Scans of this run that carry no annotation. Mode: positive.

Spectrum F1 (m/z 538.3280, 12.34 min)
114.0971 : 46
121.0513 : 46
128.0588 : 90
137.0580 : 61
158.9688 : 68
174.0655 : 68
187.0768 : 49
199.0668 : 81
205.1240 : 51
207.1401 : 44
246.9152 : 76
282.0467 : 51
283.1547 : 59
300.1845 : 56
305.1485 : 44
315.1269 : 49
349.3126 : 54
383.2796 : 63
417.0485 : 73
425.0957 : 81
432.2430 : 54
451.3112 : 44
486.2899 : 100
495.3369 : 51
497.2880 : 44
497.3705 : 76
498.2829 : 61
498.3530 : 44
522.2913 : 46

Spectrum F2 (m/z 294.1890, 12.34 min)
81.0675 : 51
87.0253 : 54
93.0364 : 59
95.0818 : 49
104.0669 : 54
107.0809 : 44
109.1064 : 100
135.0842 : 68
149.0619 : 44
151.0460 : 46
156.9933 : 44
171.1140 : 46
196.8800 : 49
199.0377 : 51
201.0541 : 95
202.0480 : 44
209.0576 : 51
217.0476 : 61
224.0701 : 68
224.1360 : 44
236.1248 : 63
237.1214 : 61
263.1273 : 44
279.0797 : 61
279.1934 : 66
280.1520 : 44
294.1915 : 49

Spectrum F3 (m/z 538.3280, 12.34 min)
97.0628 : 26
107.0866 : 26
124.0838 : 36
133.0894 : 33
133.0973 : 26
138.0634 : 29
163.1434 : 26
183.0101 : 29
190.9329 : 26
217.0498 : 26
231.0618 : 29
260.1543 : 30
261.0714 : 27
284.2369 : 29
288.8437 : 34
294.2281 : 29
307.2679 : 26
309.2877 : 35
315.1653 : 36
317.2170 : 26
336.8749 : 29
352.9727 : 100
362.2844 : 31
397.2372 : 54
415.7947 : 34
451.1104 : 36
471.2275 : 34
481.2442 : 29
495.3641 : 29
497.2739 : 27
498.3010 : 26
520.4872 : 36

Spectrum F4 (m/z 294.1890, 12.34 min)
87.0240 : 41
95.0958 : 90
105.0679 : 41
133.1054 : 34
159.1119 : 36
165.0374 : 40
167.0607 : 71
169.1066 : 100
180.9846 : 31
184.1008 : 31
197.2128 : 31
199.0329 : 31
207.1002 : 43
207.1089 : 67
209.1118 : 31
249.0714 : 31
254.1355 : 43
265.0802 : 36
275.0100 : 34
294.1932 : 67

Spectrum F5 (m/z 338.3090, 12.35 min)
69.0684 : 17
81.0687 : 19
97.1015 : 25
100.0376 : 16
102.0876 : 17
106.1008 : 16
107.0871 : 44
113.0929 : 22
116.0615 : 19
122.0694 : 19
133.1059 : 17
135.1163 : 18
137.0580 : 21
138.0602 : 16
164.1449 : 17
164.9296 : 19
175.0982 : 23
184.1123 : 18
198.1887 : 32
211.0837 : 21
212.0640 : 32
213.1629 : 18
217.0498 : 16
225.0440 : 22
235.1340 : 20
236.1426 : 18
239.0309 : 25
255.0784 : 32
255.1937 : 28
256.2623 : 100
263.1658 : 42
282.1994 : 18
296.1415 : 23
299.1164 : 30
320.2378 : 24
321.2086 : 26

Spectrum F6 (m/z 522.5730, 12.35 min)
95.0822 : 17
96.0224 : 19
116.0859 : 52
137.0958 : 40
171.0061 : 16
193.1259 : 18
217.2104 : 22
224.9437 : 18
233.9262 : 22
279.2600 : 16
330.2415 : 42
334.2015 : 18
380.2257 : 18
401.2883 : 18
403.2190 : 18
408.1621 : 20
431.3885 : 16
437.2534 : 18
444.4095 : 16
449.2431 : 19
453.3595 : 27
463.2933 : 18
468.2440 : 18
481.2080 : 23
481.3184 : 76
481.3320 : 100
482.1716 : 24
483.2910 : 23
498.6548 : 22
505.3666 : 40
513.3787 : 16

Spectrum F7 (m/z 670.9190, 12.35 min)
59.0541 : 16
90.0635 : 10
133.0815 : 7
213.2142 : 8
267.1361 : 9
389.3315 : 13
392.9057 : 18
393.0276 : 8
399.7654 : 8
431.3115 : 8
454.4108 : 16
482.0377 : 8
483.3661 : 8
503.2139 : 8
529.4933 : 11
553.0994 : 7
577.7588 : 9
588.3652 : 8
596.4853 : 12
611.4295 : 8
612.8911 : 7
618.3420 : 13
625.4658 : 8
631.5031 : 8
636.3340 : 29
639.3974 : 18
655.4713 : 10
660.6041 : 8
670.9212 : 100

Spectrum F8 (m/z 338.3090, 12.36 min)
80.0248 : 24
95.0852 : 62
97.1166 : 18
107.0873 : 21
115.0530 : 20
133.0644 : 33
135.1181 : 22
136.9861 : 38
162.0567 : 20
170.1567 : 20
178.0919 : 26
203.1225 : 36
221.1061 : 20
223.1018 : 18
224.1523 : 24
232.9809 : 30
256.2640 : 19
263.1096 : 18
264.1228 : 27
266.1961 : 18
293.1732 : 34
295.1792 : 20
297.0540 : 39
298.1482 : 18
298.1789 : 21
298.3067 : 100
320.2321 : 20

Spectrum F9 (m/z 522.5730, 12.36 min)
110.1070 : 23
121.1063 : 26
140.0025 : 30
169.0887 : 26
173.0131 : 59
177.1168 : 26
184.9711 : 30
210.1517 : 30
214.9757 : 24
221.1432 : 23
257.0079 : 26
278.2443 : 52
299.0009 : 46
323.1008 : 59
332.0464 : 40
341.1998 : 26
341.2178 : 79
382.2322 : 47
387.1428 : 25
392.2955 : 50
393.3400 : 25
413.2401 : 35
456.1210 : 32
476.3286 : 24
482.3268 : 100
482.3576 : 31
483.3110 : 24
483.3703 : 25

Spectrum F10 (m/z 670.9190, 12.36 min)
89.0638 : 20
99.1223 : 24
117.0887 : 24
133.0882 : 31
180.1365 : 100
226.0531 : 33
227.1313 : 26
309.2731 : 23
317.2446 : 25
332.1929 : 26
341.3007 : 31
353.8384 : 26
368.9160 : 21
385.1838 : 28
387.2278 : 19
389.2646 : 20
391.3165 : 20
404.3586 : 34
418.3771 : 21
431.2481 : 21
444.3278 : 23
459.2820 : 40
470.0664 : 23
478.1955 : 27
544.4100 : 26
544.5173 : 21
545.4934 : 28
564.4194 : 77
582.9624 : 19
597.0423 : 19
613.4260 : 60
653.3672 : 22
653.4617 : 25
653.5086 : 49
665.1162 : 23
669.3891 : 26

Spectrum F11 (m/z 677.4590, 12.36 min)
123.0399 : 7
137.1031 : 10
180.1213 : 7
193.1135 : 10
209.0780 : 14
215.0243 : 9
269.1451 : 7
279.2354 : 11
285.0998 : 7
353.0666 : 7
368.7736 : 7
392.2911 : 7
395.1692 : 20
398.6922 : 11
416.1352 : 10
416.1978 : 10
419.3535 : 7
492.4003 : 10
519.4293 : 8
524.3760 : 9
532.3568 : 9
537.4933 : 20
552.0901 : 8
560.4963 : 7
563.4121 : 8
589.4202 : 9
604.4697 : 7
621.3806 : 7
638.1615 : 8
647.4307 : 8
663.8354 : 7
669.3752 : 14
677.4571 : 100

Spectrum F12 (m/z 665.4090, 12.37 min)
81.0687 : 39
133.0258 : 100
145.0879 : 43
165.0952 : 41
245.1094 : 46
274.1878 : 35
279.1927 : 48
291.1374 : 50
299.1870 : 41
308.8505 : 43
313.0203 : 48
319.2306 : 43
324.3113 : 41
380.2421 : 50
382.0051 : 37
387.9546 : 37
389.3545 : 41
410.0908 : 43
432.9022 : 37
434.1133 : 44
440.8767 : 39
449.3980 : 56
451.2697 : 44
490.3082 : 37
496.3287 : 50
504.3331 : 57
514.4202 : 37
524.3350 : 48
524.4914 : 39
532.4365 : 43
542.1985 : 69
547.4570 : 43
563.4943 : 37
592.3987 : 48
614.8376 : 54
620.4299 : 37

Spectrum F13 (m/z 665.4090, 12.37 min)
101.0972 : 33
111.0774 : 27
151.0724 : 45
199.1580 : 23
211.2019 : 23
271.0159 : 22
279.2054 : 80
301.0923 : 40
321.2398 : 27
337.1672 : 20
349.2478 : 28
351.3022 : 47
397.1962 : 23
414.2998 : 20
417.7609 : 20
437.1859 : 23
468.0098 : 27
519.3604 : 28
523.1256 : 20
524.4297 : 61
561.4461 : 30
564.2866 : 20
580.3602 : 20
608.0171 : 26
609.8949 : 100
619.2390 : 20
625.3744 : 22
629.8844 : 32
630.4766 : 21

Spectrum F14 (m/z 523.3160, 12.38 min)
87.0452 : 34
89.0650 : 72
101.0854 : 57
111.1177 : 30
124.0911 : 30
133.0941 : 34
159.1260 : 37
177.1161 : 59
189.1035 : 36
190.0820 : 38
235.1969 : 34
236.9270 : 34
254.2330 : 28
259.0916 : 28
264.2331 : 32
275.1928 : 33
283.1701 : 91
299.3529 : 26
326.8456 : 46
350.1636 : 95
364.9941 : 26
367.8054 : 33
368.2563 : 32
389.3550 : 26
435.3405 : 26
437.2827 : 28
442.2870 : 30
454.1664 : 26
455.3431 : 56
457.1631 : 32
460.2879 : 40
482.3327 : 62
483.3507 : 66
505.3240 : 38
523.3221 : 100

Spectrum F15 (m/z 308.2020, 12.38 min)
98.9809 : 33
111.0699 : 46
131.0860 : 44
132.9920 : 64
136.0848 : 38
152.1090 : 48
163.0853 : 66
171.0953 : 34
195.1076 : 30
201.1766 : 100
205.0331 : 31
211.1285 : 30
211.1549 : 41
212.1096 : 34
223.1395 : 44
223.9841 : 39
250.1003 : 34
266.1004 : 33
266.1156 : 36
273.1380 : 59
278.0692 : 30
279.1017 : 31
280.0699 : 38
293.1096 : 34
300.1138 : 52

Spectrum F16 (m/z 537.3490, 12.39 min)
97.1068 : 47
102.0638 : 41
109.1054 : 100
110.1012 : 44
112.0730 : 39
138.0596 : 42
153.9910 : 64
176.0728 : 42
239.0849 : 44
243.1740 : 56
245.0611 : 36
256.0588 : 44
291.1294 : 56
325.2014 : 34
335.2833 : 47
336.1490 : 83
345.7912 : 36
350.3348 : 39
355.9489 : 42
414.8126 : 58
447.3758 : 86
491.3216 : 59
496.2571 : 44
501.4330 : 36
520.3009 : 37
532.3647 : 36
535.4719 : 47

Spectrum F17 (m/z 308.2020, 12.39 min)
98.9854 : 19
99.1039 : 27
107.9692 : 13
111.0377 : 19
117.0806 : 28
119.0906 : 15
121.0905 : 19
125.0272 : 24
129.0596 : 15
133.1020 : 13
137.0955 : 16
147.0793 : 14
153.0997 : 14
159.0190 : 14
166.0693 : 18
177.0013 : 23
177.0517 : 13
184.1170 : 15
184.8868 : 33
194.0763 : 13
196.1129 : 16
210.1027 : 22
212.1027 : 13
222.0374 : 21
226.0559 : 15
235.1490 : 19
236.1407 : 19
248.1438 : 32
250.1561 : 21
251.1427 : 18
253.1324 : 100
263.1404 : 19
267.9984 : 16
291.0989 : 16
291.1322 : 21
293.2133 : 41

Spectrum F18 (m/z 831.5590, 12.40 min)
173.1487 : 21
184.0629 : 21
211.1007 : 56
251.1276 : 38
265.1601 : 36
275.1265 : 31
297.0758 : 27
320.1552 : 28
321.1623 : 30
343.8726 : 20
355.0591 : 44
355.0725 : 100
355.0849 : 40
356.0758 : 88
409.1342 : 21
429.0921 : 27
430.0349 : 22
503.1016 : 48
503.1253 : 26
503.2934 : 24
541.3976 : 28
564.0724 : 31
611.0699 : 25
680.1983 : 22
701.5699 : 21
717.5371 : 60
736.4536 : 43
744.4830 : 21
749.9186 : 36
759.4904 : 27
765.0551 : 21
772.3503 : 21
773.9317 : 26
785.5577 : 24
790.5085 : 21
802.4093 : 27

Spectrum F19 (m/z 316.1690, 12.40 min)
94.0770 : 23
122.1079 : 16
133.0650 : 19
133.1012 : 17
143.0813 : 16
147.1082 : 42
176.0435 : 23
186.1003 : 19
188.1496 : 18
190.0981 : 27
194.0535 : 16
204.0773 : 16
219.0912 : 17
260.1361 : 18
273.0945 : 18
273.1583 : 22
273.2321 : 16
287.1747 : 21
288.0643 : 23
298.1718 : 17
299.1543 : 25
300.1712 : 17
301.1682 : 27
301.1907 : 29
316.1675 : 100

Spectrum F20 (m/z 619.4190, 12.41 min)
151.0736 : 9
157.0924 : 8
166.0607 : 11
179.0693 : 10
196.0706 : 12
249.1575 : 12
279.2043 : 8
335.2815 : 8
356.1485 : 14
377.3183 : 10
388.2184 : 8
396.3336 : 8
405.3190 : 8
405.3432 : 16
436.7975 : 14
445.3495 : 9
450.7353 : 12
461.3687 : 11
463.3733 : 9
480.0227 : 10
503.3745 : 8
503.4041 : 9
516.3515 : 8
540.2100 : 13
541.4344 : 9
557.4500 : 12
560.4309 : 25
562.3837 : 9
569.8970 : 9
573.3736 : 9
578.3551 : 12
601.3887 : 9
601.4529 : 27
601.4872 : 13
601.5241 : 9
619.4146 : 100

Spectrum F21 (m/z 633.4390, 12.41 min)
107.0869 : 27
170.0505 : 26
175.1355 : 47
181.1255 : 33
224.1615 : 23
244.1512 : 24
267.1167 : 27
267.1595 : 26
275.1678 : 28
285.2124 : 33
319.2003 : 29
333.2205 : 100
347.2632 : 28
375.1402 : 30
377.3082 : 26
386.2111 : 67
404.2847 : 26
405.3450 : 42
425.4131 : 24
459.0298 : 29
485.3958 : 27
493.0171 : 52
517.4543 : 37
520.3947 : 28
547.4105 : 26
550.9864 : 29
553.3337 : 24
557.5028 : 27
569.0397 : 54
574.4702 : 38
575.4132 : 38
591.4823 : 28
593.3013 : 33
615.3533 : 24
616.5057 : 34

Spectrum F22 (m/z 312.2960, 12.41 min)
88.0754 : 4
102.0924 : 5
156.9822 : 2
184.1827 : 5
227.0728 : 3
256.2643 : 100
257.2657 : 14
282.1036 : 3

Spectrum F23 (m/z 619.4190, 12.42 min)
112.1110 : 7
160.0708 : 7
165.0528 : 7
240.0917 : 11
253.0751 : 6
265.1878 : 15
291.2328 : 12
293.2529 : 10
325.2183 : 6
360.7753 : 12
367.2113 : 12
373.2714 : 7
375.3331 : 8
383.6831 : 6
388.1052 : 6
431.2383 : 6
449.3332 : 7
461.3647 : 9
475.3839 : 7
490.3985 : 6
506.3575 : 10
518.4114 : 14
519.3925 : 8
527.4160 : 8
532.4722 : 6
537.0033 : 7
545.4432 : 12
556.4031 : 11
559.4418 : 7
561.4223 : 8
571.2653 : 8
592.3974 : 9
602.3969 : 7
619.4210 : 100

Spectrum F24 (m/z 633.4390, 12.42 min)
81.0732 : 44
102.0552 : 29
109.1014 : 27
133.1024 : 27
161.1287 : 26
171.1046 : 27
223.1028 : 45
336.2351 : 42
356.7293 : 25
377.2572 : 31
381.2410 : 37
390.2684 : 25
407.3502 : 34
430.2065 : 26
433.3643 : 26
451.2421 : 57
463.3675 : 61
471.5282 : 37
475.3174 : 27
484.6671 : 47
489.4125 : 37
491.3309 : 51
516.1860 : 25
533.4111 : 28
545.4449 : 28
565.7407 : 100
573.4485 : 73
587.5056 : 36
615.5104 : 35
616.4973 : 28
617.5261 : 45
627.2600 : 28

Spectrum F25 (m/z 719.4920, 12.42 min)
57.0708 : 11
113.0582 : 11
131.0702 : 18
137.0502 : 11
155.0705 : 25
199.0285 : 10
301.0797 : 17
305.0692 : 10
319.1829 : 11
365.2471 : 22
394.9618 : 14
410.3340 : 13
413.8189 : 12
434.1578 : 11
461.4068 : 19
467.9841 : 12
505.3231 : 21
578.5093 : 11
578.5328 : 12
590.4020 : 13
598.5078 : 12
604.4751 : 12
631.4682 : 11
651.4239 : 14
652.3926 : 11
659.4513 : 11
675.3851 : 13
675.5179 : 12
677.3506 : 20
682.4160 : 11
719.4907 : 100

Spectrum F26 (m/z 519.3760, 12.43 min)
123.0915 : 8
163.1499 : 9
179.0651 : 6
181.0772 : 4
207.1407 : 6
210.1868 : 100
210.1996 : 27
211.1902 : 10
227.2091 : 12
228.2128 : 5
234.8177 : 6
241.0628 : 5
250.9816 : 5
256.0651 : 5
258.1610 : 5
290.1983 : 5
321.2074 : 6
327.0793 : 5
369.2898 : 6
391.3273 : 6
397.1983 : 6
416.3549 : 5
418.2515 : 4
437.2952 : 11
445.3786 : 6
459.3880 : 9
460.3745 : 4
461.3606 : 4
473.3602 : 5
473.3921 : 6
478.1554 : 4
502.2523 : 5
502.3371 : 7
502.4506 : 8
510.5021 : 6
519.3718 : 81

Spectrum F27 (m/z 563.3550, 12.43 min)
97.1078 : 18
196.1342 : 18
216.9248 : 21
220.1862 : 18
238.1343 : 17
287.1267 : 15
295.2291 : 12
307.2225 : 14
335.1720 : 12
337.3063 : 12
345.0470 : 18
347.2416 : 14
363.2274 : 13
390.8417 : 12
392.1151 : 13
395.2198 : 12
399.9909 : 12
410.2881 : 12
416.3332 : 12
439.8188 : 14
441.8002 : 100
451.2476 : 26
465.2856 : 18
487.0674 : 13
491.3106 : 14
501.4415 : 14
501.4799 : 13
518.3743 : 12
519.4643 : 17
523.2892 : 24
523.3239 : 14
523.3925 : 12
524.2693 : 12
545.4327 : 12
546.3240 : 31
554.2147 : 12

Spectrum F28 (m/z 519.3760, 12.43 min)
80.9493 : 13
89.0699 : 11
95.0835 : 9
147.1234 : 14
179.0976 : 6
181.0800 : 7
181.0991 : 11
195.1082 : 7
198.8601 : 6
210.1842 : 92
210.1998 : 19
227.2126 : 7
227.2215 : 6
247.1688 : 7
257.1327 : 8
263.1185 : 6
281.0969 : 8
282.2849 : 18
301.0716 : 6
301.2451 : 8
315.1643 : 10
326.1498 : 6
361.3273 : 8
374.3473 : 10
409.3286 : 7
415.3831 : 7
431.3618 : 7
435.2342 : 6
438.3008 : 9
460.3967 : 6
461.2840 : 6
461.2976 : 6
479.2772 : 21
479.3119 : 7
485.4589 : 7
519.3688 : 100

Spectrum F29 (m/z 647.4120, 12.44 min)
111.0829 : 19
125.0241 : 21
145.1271 : 17
186.1174 : 24
201.0576 : 25
219.1290 : 16
237.1540 : 18
260.1290 : 16
277.2504 : 16
294.2077 : 22
305.1765 : 18
349.1010 : 47
499.9528 : 18
503.4219 : 22
506.3442 : 17
516.4158 : 16
529.4814 : 15
537.3571 : 22
548.4400 : 19
587.4458 : 21
588.5179 : 20
592.0511 : 24
599.0325 : 15
599.3907 : 16
601.4438 : 15
601.6519 : 16
612.4102 : 27
613.4011 : 16
613.9096 : 18
636.4250 : 15
647.4182 : 100

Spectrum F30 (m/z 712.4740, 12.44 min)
80.9533 : 46
103.0729 : 29
120.9750 : 67
159.1420 : 35
164.0034 : 32
165.0093 : 43
188.1528 : 30
189.1310 : 36
298.0850 : 36
329.6919 : 90
368.2190 : 32
413.2977 : 58
428.3284 : 99
435.2670 : 52
454.6632 : 80
494.1723 : 70
536.9804 : 30
544.3010 : 100
546.3167 : 36
546.8792 : 33
548.3379 : 30
571.4830 : 52
572.4608 : 29
621.9017 : 58
625.4191 : 41
651.5302 : 36
666.5399 : 35
669.4171 : 32
670.4385 : 32
670.4636 : 46
679.9598 : 41
695.5056 : 35

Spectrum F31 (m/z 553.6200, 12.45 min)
69.0701 : 53
85.0570 : 35
113.0554 : 40
133.0890 : 100
134.0347 : 45
177.1153 : 36
256.1559 : 47
283.1804 : 85
295.1608 : 82
325.1055 : 36
328.2049 : 35
384.3259 : 33
385.1781 : 87
385.2122 : 78
391.2128 : 35
404.2202 : 35
411.2134 : 36
454.3793 : 44
461.7332 : 55
468.6526 : 36
475.4474 : 33
491.2462 : 44
495.2763 : 75
495.4416 : 67
508.3987 : 45
513.2811 : 47
513.3734 : 80
525.2961 : 33
537.0809 : 89
544.3142 : 40

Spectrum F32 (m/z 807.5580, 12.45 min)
219.1588 : 4
235.0363 : 6
239.1988 : 6
352.2944 : 5
388.2177 : 6
391.3057 : 5
416.2477 : 6
447.3797 : 8
461.3562 : 5
466.2839 : 4
467.1090 : 5
479.2233 : 5
482.3475 : 7
501.4148 : 4
522.7576 : 4
565.4019 : 5
567.4529 : 12
578.3864 : 7
597.3146 : 5
608.3493 : 5
610.5651 : 9
657.4809 : 4
672.3989 : 5
693.4305 : 8
709.5938 : 4
710.5507 : 7
729.0182 : 6
747.0881 : 5
749.4073 : 4
770.5774 : 10
807.5513 : 100

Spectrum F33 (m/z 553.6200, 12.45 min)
59.0474 : 14
90.0471 : 15
124.0546 : 13
187.1462 : 14
206.0298 : 17
206.1636 : 12
215.1260 : 16
260.2395 : 18
282.2769 : 12
283.2380 : 12
288.2244 : 16
293.1353 : 14
335.2215 : 14
337.1373 : 12
337.2369 : 23
338.4162 : 22
345.2626 : 12
349.2175 : 15
352.2337 : 14
376.1963 : 13
436.3686 : 19
438.3003 : 12
444.8841 : 12
472.9570 : 36
477.4862 : 25
486.3033 : 13
490.2729 : 30
494.2406 : 18
507.3485 : 14
509.2835 : 14
512.3708 : 15
513.3894 : 37
536.3670 : 16
553.6247 : 100

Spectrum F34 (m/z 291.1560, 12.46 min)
80.9417 : 45
91.0549 : 39
93.0617 : 39
112.1141 : 35
137.0678 : 100
149.0685 : 47
166.1185 : 35
202.0587 : 41
207.1381 : 35
232.1421 : 73
234.1159 : 39
236.1404 : 57
247.1105 : 47
249.1507 : 86
251.1227 : 35
261.1603 : 43
262.1488 : 98
263.1622 : 39
276.1613 : 39
277.1026 : 55
286.0570 : 35

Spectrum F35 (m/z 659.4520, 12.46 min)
89.0618 : 15
99.1238 : 18
134.0865 : 20
232.1404 : 57
244.8410 : 15
291.2765 : 18
331.1527 : 15
334.1835 : 20
343.1738 : 19
361.1229 : 22
377.2744 : 24
388.9390 : 16
397.2942 : 14
455.3579 : 25
459.2957 : 19
489.3570 : 25
519.3569 : 15
527.1092 : 14
543.4053 : 19
547.4393 : 16
557.4399 : 48
568.7983 : 16
576.3699 : 17
597.4022 : 15
601.3579 : 33
620.4402 : 26
623.5131 : 25
641.3718 : 20
642.5014 : 33
659.4514 : 100

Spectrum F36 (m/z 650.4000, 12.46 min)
126.0528 : 6
137.0771 : 4
225.1196 : 7
239.0772 : 4
249.1377 : 6
253.1892 : 7
259.1800 : 4
301.0737 : 5
305.0544 : 4
313.1112 : 6
313.2140 : 5
329.1786 : 4
335.0978 : 4
366.7554 : 4
376.2856 : 5
395.2848 : 5
409.3988 : 9
421.3672 : 4
432.2396 : 4
434.2415 : 6
459.9179 : 8
467.2439 : 4
473.3077 : 4
490.4328 : 5
524.3124 : 4
525.4057 : 5
563.4428 : 4
575.2881 : 5
593.5511 : 6
603.3745 : 4
610.3964 : 5
620.8875 : 5
628.3748 : 5
632.3945 : 4
633.4755 : 6
650.4094 : 100

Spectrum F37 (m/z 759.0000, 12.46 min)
69.0667 : 4
184.0795 : 4
185.1164 : 5
220.1305 : 5
248.1795 : 8
276.1960 : 4
285.2655 : 6
310.2000 : 6
378.2208 : 5
389.2013 : 5
409.9913 : 4
423.0979 : 4
428.3260 : 4
429.0829 : 5
440.3379 : 9
453.2698 : 7
458.8139 : 4
475.2719 : 4
505.4195 : 4
512.1855 : 4
513.9383 : 5
527.3913 : 4
575.4944 : 4
590.7324 : 6
610.4154 : 4
610.7416 : 4
618.3328 : 4
634.2742 : 6
675.4825 : 4
679.4318 : 4
702.3511 : 4
702.4556 : 4
714.0762 : 5
732.4561 : 4
742.4985 : 4
758.9988 : 100

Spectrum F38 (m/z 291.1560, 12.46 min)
107.0816 : 47
110.0276 : 73
147.0851 : 45
172.1070 : 50
173.1298 : 55
182.0246 : 45
208.1366 : 45
213.1491 : 55
235.1266 : 100
249.1607 : 47
260.0169 : 45
260.1643 : 45
273.0856 : 45
273.1712 : 52
277.0934 : 50

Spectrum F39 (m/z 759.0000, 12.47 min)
83.0909 : 9
115.0710 : 3
174.1075 : 8
184.0755 : 6
191.1319 : 3
193.1539 : 3
325.0262 : 3
337.2161 : 5
385.2598 : 6
390.1962 : 3
412.3511 : 3
421.1816 : 3
427.6911 : 3
447.2536 : 4
448.2545 : 4
475.3575 : 3
475.3788 : 4
508.2349 : 3
515.4105 : 3
531.3978 : 5
547.3362 : 6
557.3900 : 3
586.2518 : 3
590.6887 : 4
615.0229 : 3
645.3663 : 5
676.9676 : 3
701.3500 : 4
718.9797 : 5
724.4443 : 3
729.3531 : 5
741.5363 : 3
749.9740 : 4
758.9988 : 100

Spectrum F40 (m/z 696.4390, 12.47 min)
95.0835 : 10
117.0561 : 21
157.0990 : 21
258.8279 : 13
291.2342 : 21
291.2794 : 13
311.2709 : 21
311.2946 : 100
311.3098 : 27
312.3012 : 35
312.3087 : 16
353.1922 : 17
372.2007 : 10
392.1560 : 10
396.2823 : 32
440.2595 : 11
442.2516 : 14
451.3021 : 16
469.3539 : 13
488.3764 : 10
492.2619 : 10
515.0381 : 16
524.4478 : 10
529.2033 : 12
571.4003 : 15
587.4328 : 14
587.4835 : 14
589.5916 : 12
614.1341 : 11
643.8848 : 12
647.4917 : 11
649.9200 : 12
650.3455 : 17
656.4827 : 11
661.4084 : 10
679.3215 : 12

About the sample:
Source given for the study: cover crops
Preparation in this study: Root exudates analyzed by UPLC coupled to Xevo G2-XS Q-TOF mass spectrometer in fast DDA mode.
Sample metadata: material: root exudate
Data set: CoverCrop RootExudates LCMS/MS DDA
Tags: cover crops
